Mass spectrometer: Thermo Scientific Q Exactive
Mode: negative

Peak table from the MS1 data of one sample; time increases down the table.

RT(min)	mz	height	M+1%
2.50	291.197	4.9e4	-
2.51	110.958	3.5e5	-
2.51	443.247	3.4e5	18
2.51	149.009	2.0e5	-
2.51	299.259	1.6e5	19
2.51	315.075	1.0e5	-
2.51	127.003	9.7e4	-
2.51	181.009	8.7e4	-
2.51	698.287	8.6e4	-
2.51	132.045	8.5e4	-
2.51	428.113	7.8e4	-
2.51	248.093	6.8e4	-
2.51	447.063	5.7e4	-
2.51	116.921	5.6e4	-
2.51	173.118	5.3e4	-
2.51	241.181	5.1e4	-
2.51	641.572	5.0e4	-
2.51	172.991	5.0e4	-
2.51	196.025	4.5e4	-
2.52	113.024	3.1e5	-
2.52	501.416	2.3e5	-
2.52	314.078	2.0e5	-
2.52	498.274	1.9e5	-
2.52	504.308	1.8e5	-
2.52	487.363	1.7e5	-
2.52	297.047	1.7e5	-
2.52	99.009	1.5e5	-
2.52	373.045	1.4e5	-
2.52	91.022	1.4e5	-
2.52	215.119	1.2e5	-
2.52	395.244	1.1e5	-
2.52	221.155	1.1e5	-
2.52	422.230	7.6e4	-
2.52	80.965	6.8e4	-
2.52	479.337	5.9e4	-
2.52	255.197	5.7e4	-
2.52	266.151	5.6e4	-
2.52	112.971	5.6e4	-
2.53	311.296	4.3e5	24
2.53	179.035	3.6e5	-
2.53	473.384	3.2e5	37
2.53	211.134	2.2e5	-
2.53	147.012	1.6e5	-
2.53	365.118	1.5e5	-
2.53	809.519	1.5e5	75
2.53	267.091	1.2e5	-
2.53	421.309	1.0e5	-
2.53	299.026	9.6e4	-
2.53	448.328	7.8e4	-
2.53	151.061	7.4e4	-
2.53	169.123	7.0e4	-
2.54	133.992	2.6e5	-
2.54	792.575	2.5e5	48
2.54	241.056	1.7e5	-
2.54	421.334	1.4e5	-
2.54	433.978	1.3e5	-
2.54	749.497	1.2e5	-
2.54	524.270	1.0e5	-
2.54	775.631	7.9e4	-
2.54	401.310	7.2e4	-
2.55	723.595	4.4e5	52
2.55	431.337	3.4e5	35
2.55	404.302	3.0e5	-
2.55	467.244	2.9e5	34
2.55	257.240	2.4e5	-
2.55	182.825	2.1e5	-
2.55	415.306	1.5e5	-
2.55	434.556	1.4e5	-
2.55	237.150	1.2e5	-
2.55	225.025	1.2e5	-
2.55	722.599	1.1e5	-
2.56	436.245	3.8e5	-
2.56	389.531	3.2e5	-
2.56	412.219	3.1e5	-
2.56	240.059	2.4e5	-
2.56	457.226	2.4e5	-
2.56	764.543	2.2e5	-
2.56	374.477	2.1e5	-
2.56	669.163	1.7e5	-
2.56	374.016	1.5e5	-
2.56	459.332	1.5e5	-
2.56	224.028	1.5e5	-
2.56	768.531	1.4e5	-
2.56	585.510	6.8e4	-
2.56	687.412	4.4e4	-
2.57	412.197	4.4e5	-
2.57	163.896	3.7e5	-
2.57	401.291	3.4e5	-
2.57	255.104	3.1e5	-
2.57	269.249	2.3e5	-
2.57	400.306	2.3e5	-
2.57	715.609	2.0e5	26
2.57	184.823	1.4e5	-
2.57	293.179	1.4e5	-
2.57	104.458	5.5e4	-
2.58	180.827	1.6e5	-
2.58	441.231	1.4e5	-
2.58	218.896	1.3e5	-
2.58	100.856	6.2e4	-
2.59	100.737	2.9e5	-
2.59	361.064	2.3e5	-
2.59	417.418	1.9e5	-
2.59	411.225	1.7e5	-
2.59	208.934	1.7e5	-
2.59	97.450	1.5e5	-
2.59	92.034	1.4e5	-
2.59	95.976	6.8e4	-
2.59	417.409	6.1e4	-
2.59	100.869	6.0e4	-
2.59	140.986	5.2e4	-
2.59	94.083	4.7e4	-
2.60	694.568	3.9e5	-
2.60	165.894	3.7e5	-
2.60	271.228	2.1e5	-
2.60	496.239	1.8e5	-
2.60	487.400	1.5e5	-
2.60	374.475	1.4e5	-
2.60	84.009	1.3e5	-
2.60	747.599	5.4e4	-
2.60	141.914	5.0e4	-
2.60	311.223	5.0e4	-
2.60	376.271	3.8e5	-
2.60	659.547	3.4e5	-
2.60	372.275	3.2e5	-
2.60	687.578	3.2e5	61
2.60	666.536	2.9e5	-
2.60	80.893	2.2e5	-
2.60	100.933	1.4e5	-
2.60	253.144	1.2e5	-
2.60	209.155	6.8e4	-
2.60	74.024	5.5e4	-
2.61	265.148	4.2e5	-
2.61	192.049	3.8e5	-
2.61	470.242	3.6e5	-
2.61	297.244	3.4e5	34
2.61	371.281	2.7e5	-
2.61	283.111	2.1e5	-
2.61	78.896	1.6e5	-
2.61	449.173	1.5e5	-
2.61	395.284	1.5e5	-
2.61	127.004	1.5e5	-
2.61	92.050	1.2e5	-
2.61	389.406	1.2e5	-
2.61	144.975	6.5e4	-
2.61	138.092	5.7e4	-
2.61	269.139	4.1e4	-
2.62	417.600	4.4e5	-
2.62	373.260	3.1e5	-
2.62	390.545	2.2e5	46
2.62	164.035	2.1e5	-
2.62	512.268	1.4e5	-
2.63	413.197	2.9e5	-
2.63	103.040	1.9e5	-
2.63	279.124	1.4e5	-
2.63	132.045	1.3e5	-
2.63	215.015	9.4e4	-
2.63	453.204	9.2e4	-
2.63	289.102	8.7e4	-
2.63	177.092	8.2e4	-
2.63	201.103	7.7e4	-
2.64	179.038	3.6e5	-
2.64	257.240	3.4e5	-
2.64	511.220	1.8e5	-
2.64	539.252	1.3e5	-
2.64	373.045	1.1e5	-
2.64	451.306	1.1e5	-
2.64	212.129	1.0e5	-
2.64	660.550	9.0e4	-
2.64	266.078	8.3e4	-
2.64	443.223	8.3e4	-
2.64	430.197	8.3e4	-
2.64	232.979	8.2e4	-
2.64	160.911	7.9e4	-
2.64	393.303	7.8e4	-
2.64	361.478	7.5e4	-
2.64	771.505	4.3e4	-
2.65	163.076	3.1e5	-
2.65	333.229	2.3e5	-
2.65	403.270	1.7e5	-
2.65	132.082	1.5e5	-
2.65	191.108	1.1e5	-
2.65	349.202	1.1e5	-
2.65	117.056	8.2e4	-
2.65	334.095	7.1e4	-
2.65	156.103	6.6e4	-
2.65	80.965	6.4e4	-
2.65	409.273	6.4e4	-
2.65	327.181	6.1e4	-
2.65	168.981	5.6e4	-
2.66	130.944	2.0e5	-
2.66	461.348	1.7e5	-
2.66	145.087	1.6e5	-
2.66	487.173	1.3e5	-
2.66	155.071	1.2e5	-
2.66	100.986	1.2e5	-
2.66	377.281	1.2e5	-
2.66	80.893	1.0e5	-
2.66	283.113	9.8e4	-
2.66	489.170	9.4e4	-
2.66	78.896	8.4e4	-
2.66	309.174	8.0e4	-
2.66	224.056	7.7e4	-
2.66	122.023	7.6e4	-
2.66	414.200	6.8e4	-
2.66	743.474	6.6e4	-
2.66	111.045	6.2e4	-
2.66	136.016	6.1e4	-
2.66	303.233	5.9e4	-
2.66	396.088	5.8e4	-
2.67	202.051	4.1e5	17
2.67	421.227	2.3e5	-
2.67	299.259	1.4e5	-
2.67	203.083	1.2e5	-
2.67	99.926	8.6e4	-
2.67	108.045	7.6e4	-
2.67	185.118	7.5e4	-
2.67	132.923	6.5e4	-
2.67	361.039	5.2e4	-
2.67	199.007	4.5e4	-
2.68	298.943	3.3e5	-
2.68	445.199	2.6e5	21
2.68	118.030	1.5e5	-
2.68	213.150	1.3e5	-
2.68	309.101	1.3e5	-
2.68	373.296	1.0e5	-
2.68	149.061	8.4e4	-
2.68	176.071	8.1e4	-
2.68	199.134	7.6e4	-
2.68	436.291	6.9e4	-
2.68	448.174	6.9e4	-
2.68	119.976	6.8e4	-
2.68	125.097	6.3e4	-
2.68	155.108	5.9e4	-
2.68	459.202	5.8e4	-
2.68	385.178	5.2e4	-
2.68	349.087	4.9e4	-
2.68	186.077	4.5e4	-
2.68	156.005	4.5e4	-
2.68	151.948	4.4e4	-
2.68	353.200	4.3e4	-
2.68	512.223	4.1e4	-
2.68	117.004	4.1e4	-
2.68	243.899	4.0e4	-
2.69	98.025	1.5e5	-
2.69	158.127	9.9e4	-
2.69	114.020	8.7e4	-
2.69	196.025	8.6e4	-
2.69	160.040	7.3e4	-
2.69	213.052	6.1e4	-
2.69	279.164	6.1e4	-
2.69	121.014	5.9e4	-
2.69	116.921	5.8e4	-
2.69	215.092	5.5e4	-
2.69	210.932	5.5e4	-
2.69	171.066	5.1e4	-
2.69	144.066	4.3e4	-
2.69	313.238	4.3e4	-
2.69	476.192	4.0e4	-
2.69	131.035	3.9e4	-
2.70	109.041	1.8e5	-
2.70	82.030	1.4e5	-
2.70	107.036	1.3e5	-
2.70	91.030	1.3e5	-
2.70	123.056	9.6e4	-
2.70	156.001	9.4e4	-
2.70	105.046	8.9e4	-
2.70	132.057	8.9e4	-
2.70	114.936	8.1e4	-
2.70	124.051	7.3e4	-
2.70	118.918	6.9e4	-
2.70	82.041	6.0e4	-
2.70	134.036	6.0e4	-
2.70	427.287	5.3e4	-
2.70	200.986	5.3e4	-
2.70	315.254	4.7e4	-
2.70	396.348	4.2e4	-
2.70	215.010	4.2e4	-
2.71	182.046	2.3e5	-
2.71	200.093	1.6e5	-
2.71	107.050	1.2e5	-
2.71	144.111	1.2e5	-
2.71	138.056	1.0e5	-
2.71	145.050	7.5e4	-
2.71	165.056	7.2e4	-
2.71	80.940	6.9e4	-
2.71	99.045	6.4e4	-
2.71	351.218	6.3e4	-
2.71	90.028	5.6e4	-
2.71	197.020	5.4e4	-
2.71	97.029	4.6e4	-
2.71	131.037	4.2e4	-
2.71	87.003	4.2e4	-
2.72	169.098	4.4e5	9
2.72	165.041	3.9e5	-
2.72	142.917	3.6e5	-
2.72	140.919	3.2e5	-
2.72	225.062	1.8e5	-
2.72	131.071	1.7e5	-
2.72	130.066	1.6e5	-
2.72	146.061	1.4e5	-
2.72	213.015	1.0e5	-
2.72	141.092	7.9e4	-
2.72	405.286	6.9e4	-
2.72	217.042	6.6e4	-
2.72	120.020	5.9e4	-
2.72	298.156	4.7e4	-
2.73	142.087	3.7e5	-
2.73	174.056	3.5e5	12
2.73	154.947	2.7e5	-
2.73	218.046	1.5e5	-
2.73	187.097	1.4e5	-
2.73	181.017	9.6e4	-
2.73	285.207	4.9e4	-
2.73	396.246	4.6e4	-
2.73	180.030	4.2e4	-
2.73	158.956	4.1e4	-
2.74	491.359	3.1e5	29
2.74	182.988	4.5e4	-
2.74	157.051	3.9e4	-
2.75	127.076	5.3e4	-
2.75	101.981	4.6e4	-
2.75	199.098	4.0e4	-
2.76	172.958	4.1e5	-
2.76	395.244	2.0e5	-
2.76	181.009	9.2e4	-
2.76	156.998	5.4e4	-
2.76	173.957	4.0e4	-
2.77	235.954	1.8e5	-
2.77	254.882	1.4e5	-
2.77	336.899	9.1e4	-
2.77	461.312	4.4e4	-
2.77	183.066	4.1e4	-
2.78	121.072	8.1e4	-
2.78	167.035	5.0e4	-
2.78	466.302	3.9e4	-
2.79	195.033	9.7e4	-
2.79	120.987	7.9e4	-
2.79	108.022	7.9e4	-
2.79	136.016	5.6e4	-
2.80	116.051	8.8e4	-
2.80	121.072	7.8e4	-
2.80	117.929	5.3e4	-
2.81	217.062	7.0e4	-
2.82	165.019	7.8e4	-
2.82	277.156	7.4e4	-
2.82	94.951	5.6e4	-
2.82	512.268	4.3e4	-
2.83	514.284	2.0e5	29
2.83	137.987	1.0e5	-
2.83	155.083	5.8e4	-
2.83	180.842	5.2e4	-
2.84	87.009	3.1e5	-
2.84	857.518	1.0e5	61
2.84	122.025	8.5e4	-
2.84	178.844	5.4e4	-
2.84	139.007	5.3e4	-
2.84	401.041	4.8e4	-
2.84	883.534	4.3e4	41
2.84	100.004	4.2e4	-
2.84	909.550	4.1e4	38
2.85	90.019	2.1e5	-
2.85	128.072	7.0e4	-
2.85	404.015	3.9e4	-
2.87	339.927	4.2e4	-
2.88	209.045	2.1e5	9
2.88	454.188	1.2e5	26
2.89	252.884	1.6e5	-
2.89	451.214	1.3e5	27
2.89	361.182	8.3e4	-
2.90	471.119	6.5e4	-
2.90	473.117	5.8e4	-
2.91	248.080	1.9e5	26
2.91	427.169	1.7e5	26
2.91	251.013	6.0e4	-
2.91	243.171	3.9e4	-
2.92	365.247	4.4e5	20
2.92	393.278	3.4e5	23
2.92	790.540	1.0e5	50
2.92	327.077	8.9e4	-
2.92	206.082	8.7e4	-
2.92	309.102	7.3e4	-
2.93	766.540	4.1e5	43
2.93	762.509	3.1e5	42
2.93	764.525	5.9e4	-
2.93	183.041	4.3e4	-
2.93	97.965	4.2e4	-
2.93	111.009	4.1e4	-
2.93	197.958	3.9e4	-
2.94	738.508	1.9e5	50
2.94	70.946	1.5e5	-
2.94	198.954	1.3e5	-
2.94	72.943	1.3e5	-
2.94	140.976	1.1e5	-
2.94	195.976	1.0e5	-
2.95	330.919	2.9e5	23
2.95	71.014	2.7e5	-
2.95	816.532	2.1e5	51
2.95	258.921	2.0e5	-
2.95	130.957	1.2e5	-
2.95	242.176	1.2e5	-
